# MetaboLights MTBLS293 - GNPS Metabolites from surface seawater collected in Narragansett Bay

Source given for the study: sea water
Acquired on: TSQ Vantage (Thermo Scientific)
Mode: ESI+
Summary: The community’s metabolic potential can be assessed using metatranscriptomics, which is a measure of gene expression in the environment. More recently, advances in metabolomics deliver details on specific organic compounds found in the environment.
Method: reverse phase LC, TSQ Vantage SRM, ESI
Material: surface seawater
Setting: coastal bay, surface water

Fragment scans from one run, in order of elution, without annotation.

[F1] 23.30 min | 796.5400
[265.1961, 3], [277.1298, 6], [303.1367, 8], [321.0804, 6], [398.2025, 7], [417.3678, 6], [499.1838, 17], [534.2015, 3], [647.2546, 5], [688.8128, 11], [691.3654, 5], [714.4670, 3], [735.9913, 10], [742.9291, 11], [744.9671, 12], [759.9967, 6], [778.3082, 44], [779.2009, 100]

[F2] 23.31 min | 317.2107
[181.0297, 8], [190.8430, 7], [194.0998, 7], [201.0939, 7], [213.1520, 6], [231.2079, 13], [235.2570, 7], [239.2366, 6], [244.8472, 8], [255.3090, 7], [259.1095, 9], [273.1498, 23], [277.1096, 5], [281.2114, 8], [283.2286, 41], [287.1620, 8], [291.2115, 8], [301.1853, 100]

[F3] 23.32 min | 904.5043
[316.2779, 81], [376.3438, 100], [427.1526, 8], [505.9157, 6], [507.2310, 7], [511.1975, 12], [524.2524, 16], [565.9196, 8], [583.9649, 47], [602.1097, 11], [639.3113, 6], [687.6682, 5], [741.8298, 8], [767.8264, 8], [787.6952, 6], [823.6492, 15], [860.6725, 6], [885.9915, 24]

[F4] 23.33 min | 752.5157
[233.1034, 8], [235.2469, 6], [243.1661, 5], [265.3232, 3], [277.1935, 7], [321.1672, 11], [343.1997, 3], [397.3553, 7], [485.2997, 7], [621.3700, 8], [623.2869, 19], [636.3019, 7], [652.9103, 5], [691.3745, 6], [698.1759, 20], [734.4056, 12], [735.1354, 100], [743.9752, 4]

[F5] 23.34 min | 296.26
[121.0465, 11], [134.9224, 3], [138.9663, 5], [141.1109, 3], [142.1095, 4], [156.0484, 8], [170.0330, 5], [172.1313, 4], [177.1203, 3], [183.0284, 5], [195.2010, 3], [224.1764, 3], [225.9941, 5], [233.2614, 5], [243.2511, 5], [261.2149, 16], [278.1426, 29], [279.1854, 100]

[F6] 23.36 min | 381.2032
[212.9852, 31], [216.9557, 13], [249.0630, 35], [275.1486, 12], [283.0381, 40], [288.8092, 16], [299.3556, 22], [307.2138, 16], [311.8020, 62], [321.1136, 45], [328.3001, 15], [335.1872, 56], [336.1141, 37], [337.1108, 25], [338.3020, 32], [345.0745, 27], [362.7288, 44], [363.3664, 100]

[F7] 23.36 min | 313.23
[149.0524, 18], [185.1586, 26], [197.1247, 47], [213.2544, 11], [225.1497, 24], [229.0626, 23], [235.1435, 12], [237.0505, 16], [239.1794, 40], [253.1256, 20], [262.8859, 34], [271.7754, 36], [276.9428, 14], [281.1805, 90], [282.8009, 13], [285.1888, 11], [295.1693, 100], [296.1722, 11]

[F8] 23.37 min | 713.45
[229.0701, 11], [271.2696, 44], [287.0585, 14], [347.1803, 14], [375.2789, 47], [391.3030, 39], [419.2993, 24], [435.1396, 13], [463.3625, 46], [507.5905, 40], [514.7252, 37], [571.9982, 9], [599.5027, 9], [601.2866, 100], [641.4667, 47], [649.7691, 19], [655.4331, 11], [684.7549, 20]

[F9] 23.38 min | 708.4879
[309.1124, 6], [379.1176, 4], [395.4137, 6], [412.3242, 6], [426.9903, 4], [437.3317, 7], [455.2250, 6], [479.1395, 10], [546.3243, 7], [645.2297, 8], [650.3386, 5], [652.5358, 17], [664.4521, 6], [674.2534, 8], [676.9804, 7], [677.9194, 5], [691.6594, 35], [692.3571, 100]

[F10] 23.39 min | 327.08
[151.9945, 14], [153.0527, 19], [170.9872, 12], [212.9427, 12], [214.9710, 87], [216.0396, 15], [227.2313, 9], [228.0648, 36], [229.1197, 43], [233.0345, 100], [234.0903, 12], [251.0558, 20], [269.1315, 16], [270.1893, 10], [281.1315, 12], [291.1808, 40], [308.1718, 16], [309.1082, 83]

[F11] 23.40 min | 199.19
[80.9185, 10], [82.9535, 16], [83.9752, 25], [96.9599, 26], [97.9877, 30], [108.0676, 13], [112.1283, 18], [120.8807, 11], [122.0812, 16], [129.0461, 18], [153.1486, 20], [156.9873, 26], [157.8481, 24], [163.1992, 20], [167.1465, 10], [171.0913, 33], [178.0956, 35], [181.0522, 100]

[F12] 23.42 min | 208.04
[73.0502, 10], [108.9419, 17], [109.9211, 14], [123.0272, 11], [147.9402, 9], [149.1403, 27], [150.1985, 20], [161.1761, 25], [163.0588, 7], [166.0598, 36], [167.1185, 35], [177.1346, 7], [179.0583, 25], [180.2042, 25], [187.0084, 32], [188.8953, 61], [190.1340, 100], [190.9556, 41]

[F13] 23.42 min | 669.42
[213.0697, 6], [243.8163, 6], [286.8712, 10], [331.1992, 40], [389.1964, 6], [391.1219, 7], [419.2107, 13], [435.2860, 12], [463.3646, 17], [502.1848, 7], [557.2498, 11], [597.4606, 17], [598.5220, 15], [609.1719, 5], [627.5319, 7], [651.6880, 8], [659.9547, 13], [669.4191, 100]

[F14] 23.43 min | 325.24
[154.9899, 4], [157.0402, 4], [185.0993, 5], [193.0399, 4], [209.0403, 5], [213.2207, 4], [215.1165, 7], [225.0726, 4], [233.0936, 20], [238.9850, 4], [240.9985, 3], [251.2736, 5], [268.1131, 21], [269.0917, 100], [271.1223, 4], [279.3160, 7], [289.1366, 12], [307.0855, 48]

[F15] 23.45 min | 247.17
[80.8760, 10], [106.9482, 55], [124.1162, 50], [131.0487, 13], [144.9374, 15], [147.0797, 10], [160.8498, 15], [165.0625, 48], [177.1551, 15], [179.2070, 23], [187.1532, 19], [197.0969, 8], [200.9730, 28], [203.2069, 12], [205.0482, 16], [215.1527, 40], [219.2323, 28], [229.0616, 100]

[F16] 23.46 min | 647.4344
[413.4295, 53], [459.0759, 28], [469.3368, 24], [508.4284, 61], [517.0311, 30], [527.6653, 37], [534.8765, 50], [535.3808, 53], [569.4615, 69], [585.1438, 32], [589.5158, 48], [602.0980, 29], [611.1697, 100], [623.4959, 32], [628.3856, 26], [628.9578, 93], [629.5596, 48], [633.2571, 38]

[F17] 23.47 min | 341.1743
[229.0064, 14], [229.9839, 7], [285.0937, 100], [286.1185, 87], [297.2266, 3]

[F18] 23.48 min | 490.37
[212.0280, 56], [237.1695, 28], [283.3279, 27], [289.0922, 20], [306.0848, 19], [321.1494, 56], [341.9596, 16], [389.2631, 30], [391.2654, 46], [397.0152, 32], [409.8646, 21], [441.4621, 56], [444.0787, 23], [445.1439, 93], [468.1192, 29], [472.3932, 100], [473.5043, 44], [480.9906, 25]

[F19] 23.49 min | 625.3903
[199.2109, 15], [259.2290, 18], [287.0605, 43], [359.4452, 13], [375.3352, 58], [377.2281, 15], [391.2594, 11], [394.4525, 12], [419.3155, 14], [449.8365, 11], [513.2991, 100], [547.0237, 11], [553.2131, 13], [554.1221, 25], [556.6371, 27], [565.2440, 14], [579.0068, 11], [607.1757, 90]

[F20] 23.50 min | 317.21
[147.0976, 5], [168.9454, 5], [185.2396, 7], [189.1165, 5], [197.2269, 5], [203.1991, 7], [205.1520, 10], [207.0139, 6], [211.1598, 6], [215.2177, 7], [225.0852, 5], [229.1130, 7], [253.3140, 11], [255.2004, 5], [263.2438, 8], [271.1803, 7], [281.2726, 36], [299.1764, 100]

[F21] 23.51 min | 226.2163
[80.9362, 3], [94.9739, 8], [109.0080, 5], [110.9420, 5], [114.0109, 6], [121.0692, 4], [125.0298, 4], [128.1369, 3], [135.0670, 11], [137.0450, 3], [139.0914, 4], [142.0423, 3], [149.0197, 6], [156.0457, 4], [170.1467, 4], [191.0775, 100], [208.1728, 4], [209.1168, 99]

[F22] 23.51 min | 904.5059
[287.1647, 13], [316.2230, 53], [317.0755, 9], [339.9305, 6], [376.1479, 100], [377.0026, 20], [395.0996, 14], [519.0601, 8], [542.1577, 16], [564.3093, 8], [584.2148, 41], [666.2397, 6], [806.5636, 7], [813.4835, 10], [845.3090, 7], [848.9877, 10], [863.7699, 11], [887.9423, 16]

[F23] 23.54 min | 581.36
[199.0636, 27], [243.2638, 17], [271.2910, 28], [287.0151, 18], [315.3521, 22], [331.1725, 77], [347.0890, 22], [375.2035, 40], [469.2896, 100], [470.4097, 22], [498.4200, 30], [499.4012, 17], [509.3940, 19], [511.0810, 24], [521.5249, 26], [545.2943, 29], [563.1736, 40], [563.8028, 21]

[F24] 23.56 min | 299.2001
[144.9877, 5], [173.1638, 7], [183.0521, 6], [187.0836, 9], [197.1523, 6], [199.0323, 5], [211.1579, 6], [221.0022, 6], [225.1947, 9], [229.1950, 5], [237.0404, 9], [239.2505, 7], [253.1375, 80], [257.0498, 9], [263.2118, 24], [266.9057, 6], [271.1518, 6], [281.1962, 100]

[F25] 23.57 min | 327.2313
[156.9067, 10], [181.9364, 9], [193.1921, 7], [199.1209, 7], [215.0162, 15], [216.0492, 13], [229.1759, 10], [230.0465, 8], [234.0073, 16], [250.1512, 12], [268.3177, 42], [282.1871, 14], [283.0508, 10], [292.2028, 59], [296.1462, 7], [310.1401, 100], [311.0722, 8], [327.2314, 11]

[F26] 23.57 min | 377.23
[203.1930, 6], [213.1187, 7], [235.2943, 7], [249.9797, 6], [277.0750, 6], [279.1845, 9], [289.1431, 19], [303.2331, 10], [307.2400, 100], [313.1455, 8], [317.1980, 14], [320.9926, 5], [323.3268, 5], [335.3105, 15], [341.0688, 11], [358.3682, 13], [359.1526, 21], [360.1988, 6]

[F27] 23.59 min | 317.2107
[116.9417, 3], [173.1467, 5], [174.1584, 9], [189.1112, 2], [190.2241, 3], [253.2705, 2], [254.1839, 18], [264.3117, 13], [272.1334, 12], [282.1861, 24], [300.1756, 100]

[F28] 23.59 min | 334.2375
[117.1237, 6], [154.9530, 9], [163.0977, 4], [173.0447, 22], [187.1756, 5], [208.9800, 4], [211.1948, 3], [215.2057, 3], [227.1149, 3], [253.1254, 26], [263.2476, 11], [271.0594, 4], [280.0370, 5], [281.1691, 24], [299.1185, 53], [316.2329, 13], [317.0520, 100], [318.3612, 3]

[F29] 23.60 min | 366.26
[148.9032, 11], [168.9850, 24], [187.1521, 20], [218.9992, 21], [227.0087, 11], [233.0578, 15], [236.8567, 17], [251.0088, 18], [281.0977, 28], [284.2872, 36], [299.2794, 34], [304.2295, 12], [313.2706, 19], [331.1227, 15], [338.2921, 16], [347.2303, 100], [348.2319, 49], [349.1329, 50]

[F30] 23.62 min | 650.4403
[209.1581, 21], [221.9167, 28], [246.9130, 29], [300.3256, 31], [332.3703, 63], [371.0443, 44], [403.7573, 19], [460.3456, 45], [475.2778, 17], [479.4511, 17], [491.8954, 25], [552.0026, 30], [605.3226, 46], [609.7819, 29], [614.4485, 15], [618.8079, 28], [620.4061, 61], [632.2961, 100]
